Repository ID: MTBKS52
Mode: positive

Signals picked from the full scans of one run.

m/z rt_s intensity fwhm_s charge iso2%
151.097 136 3.2e1 3 - -
158.009 136 2.2e1 9 - -
130.010 137 1.5e1 10 - -
114.977 137 1.3e1 5 - -
130.970 138 4.7e1 15 - -
253.111 138 1.7e1 4 - -
310.165 138 1.6e1 5 - -
538.090 138 6.7e1 3 - -
141.057 138 2.2e1 3 - -
464.048 138 1.8e1 3 - -
268.089 138 1.4e1 7 - -
158.006 140 2.7e1 10 - -
186.958 140 2.3e1 4 - -
113.968 141 5.0e1 29 - -
243.043 141 1.6e1 6 - -
114.973 141 1.3e1 7 - -
314.168 142 3.3e1 5 - -
217.152 144 6.2e1 4 - -
128.955 144 4.3e1 7 - -
130.014 145 1.4e1 7 - -
111.026 146 1.8e1 8 - -
169.049 147 3.5e1 3 - -
111.021 147 1.4e1 17 - -
138.057 147 2.4e1 3 - -
158.964 148 7.5e1 8 - -
338.085 149 1.8e1 5 - -
434.141 149 2.5e1 4 - -
286.168 150 7.0e1 2 - -
352.986 150 1.9e1 2 - -
171.027 151 4.2e1 4 - -
219.004 151 1.8e1 3 - -
189.958 151 5.2e1 3 - -
215.144 151 1.7e1 4 - -
247.954 152 4.3e1 2 - -
131.054 153 7.1e1 3 - -
130.972 153 3.5e1 2 - -
128.953 153 3.2e1 6 - -
111.022 154 1.3e1 5 - -
186.957 154 2.9e1 4 - -
130.969 155 4.7e1 6 - -
434.139 156 7.2e1 4 - -
452.143 156 2.2e1 5 - -
114.975 156 1.4e1 6 - -
206.041 157 4.2e1 4 - -
130.972 157 4.7e1 5 - -
281.093 157 2.3e1 3 - -
614.517 158 1.3e1 3 - -
155.035 158 4.4e1 4 - -
158.965 159 7.1e1 3 - -
261.040 159 3.5e1 4 - -
158.002 159 3.0e1 8 - -
112.964 159 1.4e1 4 - -
137.027 159 2.8e1 3 - -
355.092 160 1.8e1 3 - -
221.116 162 7.6e1 4 1 -
242.095 162 5.9e1 3 - -
202.110 162 5.4e1 4 - -
186.960 162 2.4e1 5 - -
308.077 163 2.6e1 5 - -
158.005 163 2.9e1 11 - -
111.987 163 1.3e1 4 - -
290.160 164 1.7e1 4 - -
279.124 164 6.0e1 4 - -
201.119 164 2.6e1 3 - -
130.971 165 5.7e1 9 - -
128.956 165 5.2e1 24 - -
158.081 165 1.7e1 6 - -
360.198 165 1.4e1 3 - -
159.030 166 4.7e1 3 - -
330.987 167 4.3e1 6 - -
141.965 167 4.3e1 3 - -
275.013 167 2.2e1 4 - -
231.963 167 1.8e1 3 - -
260.154 167 4.1e1 2 - -
115.970 168 1.5e1 4 - -
158.008 169 2.7e1 5 - -
186.960 169 2.4e1 5 - -
259.038 170 6.9e1 3 - -
102.017 172 1.3e1 7 - -
189.122 173 4.2e1 2 - -
186.957 173 3.0e1 6 - -
130.967 173 3.7e1 4 - -
363.145 174 4.8e1 4 - -
342.203 176 3.9e1 5 - -
168.065 177 3.0e1 3 - -
430.178 178 4.2e1 3 - -
300.180 178 1.5e1 3 - -
141.964 178 4.6e1 12 - -
158.004 178 3.2e1 39 - -
112.970 178 1.5e1 5 - -
111.025 179 2.4e1 18 - -
186.960 180 2.4e1 5 - -
704.139 180 1.9e1 3 - -
130.971 181 5.2e1 14 - -
111.987 183 1.5e1 2 - -
111.021 184 1.7e1 6 - -
128.957 185 5.0e1 8 - -
253.112 186 3.7e1 3 - -
110.022 186 1.4e1 7 - -
759.113 187 1.9e1 3 - -
141.961 187 4.1e1 10 - -
116.077 187 1.9e1 4 - -
916.147 189 2.6e1 3 - -
190.080 191 2.3e1 3 - -
206.099 192 6.3e1 3 - -
112.957 192 1.3e1 4 - -
102.018 192 1.3e1 4 - -
249.070 193 5.8e1 2 - -
207.064 193 5.2e1 3 - -
411.065 193 4.8e1 2 - -
295.154 194 3.1e1 3 - -
158.081 194 2.1e1 3 - -
743.144 194 3.9e1 5 - -
599.120 194 3.4e1 4 - -
744.131 194 1.9e1 5 - -
596.581 196 2.0e1 4 - -
596.094 196 2.5e1 3 - -
158.007 196 2.4e1 6 - -
112.966 196 2.0e1 4 - -
102.022 196 1.3e1 5 - -
111.023 197 2.8e1 8 - -
113.969 197 6.4e1 61 - -
1191.167 197 1.8e1 3 - -
130.969 198 5.0e1 15 - -
195.069 199 2.3e1 3 - -
171.065 199 3.7e1 3 - -
170.057 199 2.5e1 3 - -
261.135 200 3.7e1 3 - -
604.132 201 3.8e1 4 - -
227.162 201 3.5e1 3 - -
141.961 201 3.5e1 6 - -
581.109 202 6.2e1 4 - -
186.957 202 2.7e1 7 - -
130.010 202 1.6e1 10 - -
469.109 202 2.9e1 3 - -
743.151 203 4.5e1 4 - -
500.040 203 1.5e1 4 - -
459.190 203 1.4e1 5 - -
599.123 203 7.6e1 5 - -
114.097 203 3.0e1 3 - -
145.934 204 1.4e1 5 - -
130.970 205 5.1e1 19 - -
171.995 205 1.3e1 2 - -
197.080 208 3.1e1 3 - -
788.171 208 1.7e1 4 - -
727.118 209 3.6e1 6 - -
111.986 209 1.6e1 5 - -
130.014 209 1.3e1 3 - -
583.133 210 6.2e1 3 - -
128.955 210 4.7e1 22 - -
565.113 210 1.7e1 2 - -
102.020 210 1.5e1 7 - -
141.960 211 4.2e1 5 - -
186.957 211 2.7e1 3 - -
112.018 211 1.3e1 6 - -
158.003 212 3.1e1 5 - -
457.089 213 6.8e1 4 - -
112.964 213 1.3e1 4 - -
363.091 213 5.8e1 3 - -
743.146 213 5.3e1 2 - -
703.167 213 4.7e1 2 - -
728.114 213 1.6e1 3 - -
117.096 214 4.7e1 3 - -
111.021 214 2.0e1 4 - -
193.141 214 2.1e1 6 - -
293.103 215 4.7e1 2 - -
186.962 216 3.0e1 4 - -
158.007 216 2.5e1 5 - -
1743.286 216 3.6e1 2 - -
635.026 217 4.2e1 3 - -
924.570 217 2.2e1 3 - -
694.039 217 2.6e1 5 - -
338.535 217 2.3e1 3 - -
130.161 218 1.9e1 4 - -
130.008 219 1.6e1 3 - -
547.109 219 2.3e1 6 - -
112.018 219 1.3e1 7 - -
565.123 220 6.0e1 6 - -
191.139 221 3.6e1 2 - -
130.012 221 1.3e1 4 - -
637.154 222 1.8e1 4 - -
616.217 222 5.0e1 3 - -
302.202 222 1.5e1 3 - -
263.134 223 2.3e1 3 - -
741.138 223 1.8e1 5 - -
158.004 224 3.5e1 6 - -
141.962 224 3.8e1 16 - -
420.228 224 1.6e1 3 - -
111.990 224 1.6e1 3 - -
128.956 225 5.4e1 5 - -
130.971 225 5.2e1 20 - -
186.956 225 2.9e1 13 - -
111.024 226 2.8e1 7 - -
102.021 226 1.7e1 5 - -
743.157 226 5.4e1 4 - -
318.020 227 1.9e1 3 - -
1744.298 227 7.7e1 3 - -
680.017 227 7.5e1 5 - -
607.561 227 7.2e1 3 - -
582.500 227 6.0e1 3 - -
